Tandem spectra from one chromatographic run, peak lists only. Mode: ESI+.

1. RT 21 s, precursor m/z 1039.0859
100.075:114 101.058:77 102.067:47 112.894:104 116.066:50 118.087:999 118.136:49 119.089:129 242.037:47 266.043:49 688.868:48 718.616:47 724.552:42 728.757:47 742.651:41 824.641:47 921.984:41 943.994:67

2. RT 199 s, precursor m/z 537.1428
67.965:67 83.980:78 107.059:73 123.045:72 128.110:67 139.079:81 143.088:80 162.996:78 173.118:76 184.078:69 205.018:539 206.021:119 213.009:77 213.082:67 223.028:999 223.071:69 223.998:63 224.031:240 225.029:104 227.058:64 235.047:73 241.039:844 242.045:192 243.051:80 266.163:80 302.116:67 315.071:69 371.080:596 372.080:176 372.123:72 373.021:74 389.096:223 407.182:81 440.964:64 466.936:71 490.354:73

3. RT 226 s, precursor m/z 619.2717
101.065:118 120.084:150 127.086:120 164.934:131 176.099:165 182.034:120 196.077:118 205.086:131 207.121:138 226.133:129 228.129:140 229.157:109 230.124:138 232.142:152 234.136:125 237.056:131 239.062:122 254.119:116 257.167:127 258.134:134 285.114:129 318.144:140 320.126:136 321.132:999 322.147:184 324.104:161 353.975:109 355.948:120 371.139:181 402.160:129 430.256:127 461.002:111 529.818:165 561.191:143 611.307:120 617.145:129

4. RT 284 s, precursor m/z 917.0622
140.066:591 157.053:647 161.016:676 178.968:647 182.050:703 199.188:718 228.033:844 235.041:661 236.118:830 254.166:999 282.893:619 318.215:633 414.265:619 454.152:633 456.264:774 463.960:760 569.234:647 574.883:900 585.219:647 596.186:760 598.314:689 629.862:676 649.727:676 661.081:647 706.078:746 709.971:802 714.995:633 727.042:661 727.412:563 728.158:563 741.180:900 754.165:605 777.417:605 793.434:563 823.096:577 823.758:802

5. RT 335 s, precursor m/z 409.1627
110.058:126 119.085:101 122.066:96 128.059:72 156.105:137 164.021:115 176.076:108 184.958:81 189.161:96 203.186:101 206.198:94 207.038:85 217.193:97 243.205:96 245.081:69 247.026:63 284.038:74 289.109:85 290.049:105 290.107:90 311.026:101 333.174:79 341.032:50 341.239:114 346.953:52 350.144:79 351.112:128 351.184:78 362.182:76 365.261:63 367.121:137 379.135:63 392.842:43 406.308:92 409.165:999

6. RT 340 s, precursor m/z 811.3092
132.991:32 143.088:23 181.873:32 182.133:28 184.074:24 221.060:22 252.995:23 273.297:23 275.318:23 283.134:26 287.243:22 290.907:20 301.115:24 335.916:22 380.728:21 385.237:21 409.168:35 413.048:22 425.137:999 426.139:195 427.138:179 428.129:55 428.186:26 470.944:21 483.048:27 497.946:22 521.529:27 586.090:24 656.036:20 686.873:24 706.004:21 783.376:22

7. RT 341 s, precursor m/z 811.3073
98.982:38 125.009:67 184.078:68 201.106:39 203.104:44 212.778:52 231.026:35 231.096:65 239.022:35 247.133:53 249.162:36 281.244:34 287.149:36 346.183:59 370.829:36 386.037:37 409.162:35 425.137:999 426.143:249 427.042:51 427.134:140 428.707:40 428.991:54 436.899:46 451.880:43 453.186:36 488.938:48 495.049:35 527.099:38 549.858:46 596.968:48 704.046:49 712.956:43 755.209:38 769.495:36 774.726:64

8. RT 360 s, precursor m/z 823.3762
54.966:106 117.039:120 164.037:70 169.054:80 181.027:80 183.940:112 221.092:75 287.014:100 300.208:80 306.976:103 309.014:97 353.893:86 363.080:89 364.315:72 379.205:70 406.293:100 406.922:103 435.231:94 437.193:999 438.198:140 461.027:73 487.168:83 496.992:87 548.274:76 549.052:75 556.075:70 559.925:73 573.978:84 597.196:87 617.076:83 642.814:72 685.248:76 699.075:89 713.035:94 735.628:70 784.478:89

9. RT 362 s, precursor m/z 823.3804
86.095:106 120.077:145 195.038:119 252.891:156 280.155:102 293.176:113 320.101:113 322.064:106 333.069:109 363.060:102 406.292:113 409.176:215 410.962:109 425.142:102 430.198:111 437.003:115 437.193:999 437.839:115 438.194:452 439.208:143 447.100:104 453.185:159 467.852:104 503.099:124 523.332:119 525.047:104 550.174:106 585.406:102 597.040:102 612.778:102 644.049:113 649.980:102 650.736:141 653.284:119 658.808:104 704.045:122

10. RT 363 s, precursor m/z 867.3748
82.948:98 143.088:90 172.058:86 196.016:111 283.033:150 291.171:88 299.251:101 315.180:96 317.740:88 345.188:92 358.970:133 417.146:103 432.233:88 437.192:250 453.168:999 453.858:101 454.163:338 454.234:109 455.159:172 456.160:96 475.995:113 548.334:86 570.073:94 574.086:98 589.916:103 609.058:92 612.984:92 614.432:115 626.936:92 627.887:98 630.096:94 632.888:111 640.195:98 691.087:109 707.160:94 817.277:100

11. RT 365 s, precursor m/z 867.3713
168.063:51 187.113:57 273.997:46 280.264:61 283.017:45 284.115:67 298.928:61 321.026:44 326.984:60 351.156:50 365.108:45 366.218:46 381.173:45 393.051:51 437.193:150 437.285:50 438.199:126 453.118:46 453.167:999 453.251:49 453.685:55 454.172:468 454.715:46 455.168:95 455.279:57 481.864:49 532.296:51 567.144:58 632.918:53 647.003:49 716.462:52 732.998:46 753.193:68 814.495:51 817.471:44 844.193:56

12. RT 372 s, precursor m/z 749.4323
106.970:116 120.082:128 135.001:203 148.007:148 159.147:139 174.988:91 177.045:94 191.168:128 219.092:176 240.133:128 247.070:130 254.946:141 264.852:96 293.077:103 305.299:166 335.216:196 357.194:110 375.170:103 415.199:121 420.963:146 437.195:999 438.197:575 442.250:144 482.292:139 482.921:96 494.778:116 517.133:112 538.215:94 544.106:153 577.514:98 601.146:96 615.087:89 681.895:94 693.368:103 705.164:119 710.208:121

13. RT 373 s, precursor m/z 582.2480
116.920:109 164.931:92 166.100:114 169.132:105 175.046:88 181.929:90 184.072:274 184.170:116 186.171:116 209.030:111 217.137:144 217.838:92 284.715:129 287.199:103 319.081:96 337.283:126 359.230:107 362.322:105 364.995:122 368.955:124 376.184:96 392.216:107 394.207:129 403.193:105 405.207:99 415.183:137 416.298:86 418.898:86 437.195:999 438.198:500 439.197:92 440.238:92 446.978:105 447.176:109 541.999:92 566.264:94

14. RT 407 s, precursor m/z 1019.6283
104.110:87 105.108:35 126.096:47 132.989:55 140.073:38 184.077:109 197.821:40 202.105:33 258.108:36 313.042:34 377.218:32 405.307:39 436.214:36 454.321:39 475.216:46 477.016:42 478.323:81 495.265:33 496.338:999 496.400:68 497.342:401 498.341:61 499.317:51 510.344:33 518.324:96 519.319:62 524.289:51 534.284:38 568.262:106 568.333:33 633.579:34 664.151:40 737.441:36 746.243:32 910.474:33 929.903:36

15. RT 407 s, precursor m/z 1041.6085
104.105:166 162.047:125 184.077:150 197.019:109 248.127:109 300.188:112 333.203:168 353.171:114 370.029:105 371.165:96 377.256:107 377.940:157 386.197:107 417.211:96 459.271:123 496.339:298 506.287:175 518.324:999 518.420:112 519.325:348 520.320:155 522.365:248 524.293:162 544.329:137 546.288:269 567.291:162 588.648:102 602.283:109 632.674:98 688.290:100 818.239:123 901.840:109 906.059:112 938.567:114 994.421:130 1039.759:107

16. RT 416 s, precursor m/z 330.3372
102.094:137 106.087:189 109.101:98 135.007:121 154.937:79 161.092:108 162.049:110 166.095:94 180.997:114 184.073:67 189.016:123 228.985:92 237.194:117 258.709:56 270.092:108 286.872:50 287.314:94 312.330:169 313.334:102 315.343:77 330.337:999

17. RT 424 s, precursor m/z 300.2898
93.985:152 99.096:198 104.012:284 107.083:179 119.088:195 127.095:112 144.046:142 150.074:162 150.906:132 151.145:122 159.067:999 159.088:155 160.072:172 168.074:185 169.090:215 172.074:569 173.084:179 184.077:513 185.078:192 186.084:139 188.148:129 199.098:109 212.972:119 213.971:146 214.108:169 225.166:109 228.138:155 238.074:208 240.133:155 241.126:235 241.277:198 251.111:106 270.289:189 282.278:493 285.947:142 298.210:397

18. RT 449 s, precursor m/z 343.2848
48.930:119 93.070:149 121.097:246 123.083:101 131.082:132 149.022:158 152.134:93 153.016:121 167.139:95 171.102:110 184.074:142 191.143:104 195.171:121 211.209:123 222.104:101 223.032:93 233.125:97 240.234:95 251.076:140 252.271:293 256.270:93 258.092:93 264.268:999 266.284:104 276.167:117 277.224:95 281.067:95 282.278:112 284.299:95 293.212:121 295.225:130 303.060:158 306.275:132 326.308:101 327.236:123 341.329:119

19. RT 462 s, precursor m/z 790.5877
115.079:61 124.095:62 125.001:75 133.086:129 138.962:88 149.894:62 164.005:62 175.104:72 175.138:71 177.113:149 184.074:999 185.080:174 186.082:59 204.083:61 247.239:63 292.302:68 310.242:59 339.291:66 341.168:62 345.245:71 354.960:65 394.417:62 421.266:70 480.265:65 487.287:59 510.295:76 548.340:59 584.970:75 591.354:74 595.371:68 605.563:60 606.531:67 610.782:65 651.518:61 724.510:67 788.678:80

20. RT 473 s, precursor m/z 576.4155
120.086:291 132.106:291 155.113:321 173.137:333 184.069:315 229.085:273 229.136:230 233.936:273 234.983:212 250.110:260 250.179:309 290.930:236 335.289:424 341.245:230 344.207:363 346.316:260 354.297:351 371.771:327 372.968:285 373.183:375 387.104:212 393.332:297 401.308:212 403.117:218 415.196:218 427.806:291 456.332:430 487.282:236 513.299:297 515.377:333 515.923:345 537.598:327 554.360:339 563.289:303 574.859:254 576.408:999

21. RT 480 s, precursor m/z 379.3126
74.938:21 82.952:40 97.990:40 112.115:40 116.002:29 121.075:35 122.086:42 124.088:32 139.953:23 143.041:36 163.152:54 165.082:31 169.101:36 182.085:133 183.065:40 183.087:30 184.027:43 185.129:26 195.093:70 196.094:24 209.105:30 223.927:26 240.044:16 253.071:21 261.974:32 271.768:18 276.276:22 293.203:24 300.020:32 343.215:34 377.362:24 379.311:999

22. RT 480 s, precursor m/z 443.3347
90.979:64 105.069:90 146.062:83 149.022:113 155.012:69 155.074:69 160.021:99 162.049:76 164.927:85 165.131:102 168.040:74 168.087:66 173.022:69 173.799:85 192.956:81 213.079:93 214.101:121 227.115:78 228.099:78 228.946:104 232.122:90 232.170:121 239.124:121 255.217:81 268.165:74 270.318:66 287.186:107 300.157:71 306.030:71 368.342:57 374.386:71 382.375:92 425.327:93 429.865:76 441.378:78 443.333:999

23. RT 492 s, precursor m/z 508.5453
88.071:73 119.058:98 125.093:80 133.064:97 136.120:113 140.070:143 149.017:83 150.840:82 151.018:85 184.074:78 193.188:83 208.123:98 248.168:113 256.261:85 278.245:73 279.014:80 284.300:85 288.230:77 311.871:78 337.053:67 369.329:243 370.343:190 371.345:75 383.276:118 391.228:70 416.359:70 420.347:75 442.267:108 453.338:68 471.487:145 478.327:97 488.374:97 493.550:90 505.402:72 506.390:70 508.545:999

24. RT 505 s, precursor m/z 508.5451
88.041:92 107.047:59 135.118:57 140.066:70 184.070:76 186.190:64 199.062:81 223.110:56 256.265:64 256.289:70 284.294:154 302.320:70 305.724:90 320.695:75 326.341:74 331.210:64 340.221:59 367.190:55 381.337:62 398.350:69 405.976:76 406.858:74 407.179:57 425.216:75 428.802:57 439.342:69 439.467:73 440.205:56 451.336:117 464.149:87 464.393:74 466.258:79 487.291:76 489.782:80 500.682:66 508.545:999

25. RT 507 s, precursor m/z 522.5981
98.982:49 104.008:79 110.093:60 112.109:53 140.068:51 153.036:57 163.015:63 167.039:53 168.035:50 184.071:114 198.218:61 215.197:58 216.070:55 221.134:82 227.175:47 242.279:50 264.269:53 266.024:69 270.314:87 306.218:55 309.318:55 321.258:56 325.939:49 326.212:51 349.357:80 352.359:134 362.357:60 367.011:49 377.160:64 377.203:56 383.353:124 384.353:121 384.414:55 446.349:72 491.504:49 522.596:999

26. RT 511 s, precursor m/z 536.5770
91.054:110 104.109:140 119.086:115 136.083:90 139.136:85 155.002:87 155.178:136 184.079:81 225.074:97 225.110:85 269.162:101 269.296:122 271.316:92 279.141:85 279.234:118 280.305:90 282.249:108 284.005:80 284.298:228 285.316:78 296.220:92 305.168:92 308.312:97 325.215:88 336.127:99 340.353:106 364.255:83 368.394:78 392.307:80 396.357:88 409.388:76 448.207:78 476.283:90 498.265:88 517.419:125 536.576:999

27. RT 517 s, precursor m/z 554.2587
95.087:151 99.041:107 121.060:111 133.087:130 140.073:113 144.084:168 159.117:134 177.111:103 182.157:111 184.075:228 185.080:147 192.032:94 200.092:105 240.090:117 261.138:111 262.176:92 264.137:107 264.273:107 266.089:107 268.035:151 281.224:145 285.101:201 313.277:105 317.099:94 398.878:109 402.291:117 410.364:111 413.755:119 419.180:232 419.239:111 420.190:130 457.232:107 508.531:96 524.601:96 551.485:107 554.259:999

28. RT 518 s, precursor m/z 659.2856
119.088:23 124.086:28 130.091:20 149.078:18 161.134:18 184.089:18 216.066:25 253.153:21 298.173:24 311.249:19 337.020:19 337.199:20 348.120:20 379.174:18 394.096:35 440.283:21 469.112:19 518.400:22 521.455:40 528.894:18 532.741:21 549.969:21 582.244:110 583.244:94 584.206:19 584.250:39 584.334:18 627.803:25 637.309:22 638.305:51 638.520:27 639.309:92 640.310:48 640.784:19 657.589:22 659.286:999

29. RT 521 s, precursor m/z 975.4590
170.991:30 238.098:44 239.884:33 292.978:29 307.119:31 337.107:58 337.169:32 337.274:36 338.162:58 338.246:36 339.174:51 339.283:43 376.319:32 392.331:32 526.702:35 581.240:41 614.447:31 637.305:999 638.310:437 639.308:124 640.306:53 644.085:30 654.330:178 654.436:30 655.337:88 658.242:30 659.286:627 659.795:57 660.291:289 660.457:30 661.294:63 676.291:37 700.312:44 701.300:46 776.270:30 936.711:30

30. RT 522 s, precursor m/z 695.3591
102.057:158 121.106:123 128.146:113 175.146:105 181.051:105 183.076:140 184.072:282 186.074:134 189.161:136 219.034:132 219.178:97 254.960:136 256.186:130 267.138:136 268.263:115 313.272:115 321.169:103 391.162:113 394.081:125 402.216:105 411.164:101 422.470:148 469.152:142 517.546:121 525.184:173 552.532:419 553.536:158 554.519:117 578.540:113 581.245:656 582.245:366 583.249:278 637.308:245 638.310:259 659.285:999 660.282:154

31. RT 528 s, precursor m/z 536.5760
88.078:55 89.062:54 102.089:62 104.120:66 110.081:74 117.039:56 131.107:56 175.075:44 188.110:48 209.114:74 219.205:45 238.163:64 240.007:55 264.264:53 268.266:43 282.285:84 284.155:54 284.297:97 285.281:48 294.205:55 299.300:63 326.363:61 335.253:67 344.211:55 366.376:61 369.223:49 397.368:311 398.240:43 398.377:56 398.438:43 416.348:52 497.285:51 504.497:44 532.568:47 533.481:57 536.577:999

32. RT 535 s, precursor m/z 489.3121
86.095:140 93.109:130 95.895:104 101.065:115 109.105:115 120.078:84 133.092:100 149.129:82 162.044:108 166.085:104 181.129:95 182.048:102 184.075:126 194.165:99 203.076:136 210.194:141 211.195:95 228.195:78 239.054:93 319.977:112 328.284:117 351.288:119 369.330:82 375.314:87 404.316:99 427.338:95 432.143:110 433.330:84 449.285:86 473.394:97 474.368:80 480.732:91 487.134:99 487.327:80 487.446:97 489.315:999

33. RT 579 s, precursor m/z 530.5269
77.038:155 89.057:158 120.084:214 121.064:145 133.095:121 139.124:190 142.165:148 184.075:177 227.079:119 254.087:187 257.263:124 266.177:148 269.123:137 280.145:137 280.298:121 288.190:153 291.093:137 313.295:121 328.193:137 334.194:129 376.288:137 386.197:132 400.285:153 403.209:158 431.362:129 466.391:124 488.406:124 489.324:163 489.367:224 527.273:137 527.533:134 528.456:121 528.488:129 528.538:200 528.575:132 530.532:999

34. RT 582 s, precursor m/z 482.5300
94.066:103 106.014:89 109.096:74 124.935:78 132.105:77 141.133:91 158.061:85 174.011:78 177.087:87 196.105:77 212.230:84 214.923:106 217.123:87 226.252:187 227.040:84 227.260:99 228.237:71 230.250:89 240.071:78 254.281:205 258.275:123 259.284:73 282.313:84 284.294:74 286.311:81 288.312:75 329.166:77 341.303:73 353.305:82 380.429:89 384.180:73 420.262:82 464.520:105 465.523:186 480.549:458 482.527:999

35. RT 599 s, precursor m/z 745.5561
87.103:61 96.086:62 107.088:75 113.092:65 119.084:91 124.121:61 135.113:74 153.129:73 163.111:73 165.011:79 184.074:999 184.107:88 185.072:118 194.999:73 247.248:68 265.255:80 267.273:70 309.132:62 325.268:66 339.298:116 344.930:72 385.271:75 412.248:73 482.314:60 543.499:60 555.376:61 575.501:139 597.463:80 601.507:141 603.532:535 604.536:340 605.492:79 605.546:207 606.549:76 666.512:101 668.482:101

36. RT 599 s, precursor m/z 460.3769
71.911:72 110.108:116 121.066:116 126.029:90 153.053:126 161.140:78 173.090:63 203.095:97 238.255:111 249.156:116 270.230:141 271.968:65 311.135:53 319.301:105 320.162:84 338.189:63 360.331:90 377.245:84 403.337:63 410.688:84 413.335:76 414.362:88 418.332:902 419.334:204 457.471:76 458.359:95 458.500:88 460.375:999

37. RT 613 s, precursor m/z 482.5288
85.098:67 104.965:48 156.139:65 161.133:60 163.047:55 185.039:50 185.090:69 189.164:58 191.016:70 226.252:103 227.148:56 230.248:100 240.268:68 253.137:52 254.286:161 257.268:57 257.804:83 258.124:51 258.276:158 259.285:55 268.295:56 269.305:48 282.317:175 286.310:53 329.786:59 333.192:60 369.344:75 384.390:70 403.177:57 417.048:47 435.952:52 464.515:132 465.523:48 480.548:330 480.913:50 482.528:999

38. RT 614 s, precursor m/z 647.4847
117.092:159 126.066:106 151.113:102 155.110:131 184.076:155 184.993:96 189.106:114 215.027:96 229.144:108 254.943:96 258.149:102 299.179:104 307.272:98 309.345:104 315.695:135 333.203:102 335.217:149 338.280:122 360.364:128 391.154:112 391.295:100 392.239:116 431.378:106 481.462:131 509.441:126 546.761:118 573.438:126 580.500:102 582.375:100 644.452:102 644.503:169 644.578:128 645.470:237 645.515:131 645.633:102 647.484:999

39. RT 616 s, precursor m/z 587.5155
94.036:109 128.081:131 135.111:87 164.021:96 167.078:128 170.193:148 205.188:87 247.205:96 250.178:999 250.220:155 251.182:661 252.187:146 274.185:107 283.157:85 283.264:83 283.298:83 294.140:104 316.201:89 350.319:135 352.361:89 370.365:76 373.232:150 385.045:74 394.306:124 405.295:83 476.269:83 503.305:87 529.233:122 531.412:89 545.360:255 546.971:100 582.443:76 583.618:128 585.430:76 585.608:118 585.642:94

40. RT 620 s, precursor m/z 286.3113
80.945:210 82.064:294 93.032:191 104.051:462 109.074:331 122.072:233 129.068:275 130.065:205 132.076:275 133.055:266 144.086:252 146.060:546 147.067:327 148.072:182 154.063:243 157.073:271 159.100:294 161.099:238 162.052:187 170.064:294 171.063:177 175.062:840 178.097:261 186.055:471 187.056:527 188.071:999 193.876:313 199.006:191 200.073:215 202.089:406 202.142:205 214.087:224 227.112:182 228.078:191 230.115:201 284.329:285

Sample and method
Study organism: Homo sapiens
MS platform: maXis
Preparation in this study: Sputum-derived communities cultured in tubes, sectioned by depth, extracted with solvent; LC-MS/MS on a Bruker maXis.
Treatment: untreated
Material: sputum culture section
Title: 3D WinCF Tubes
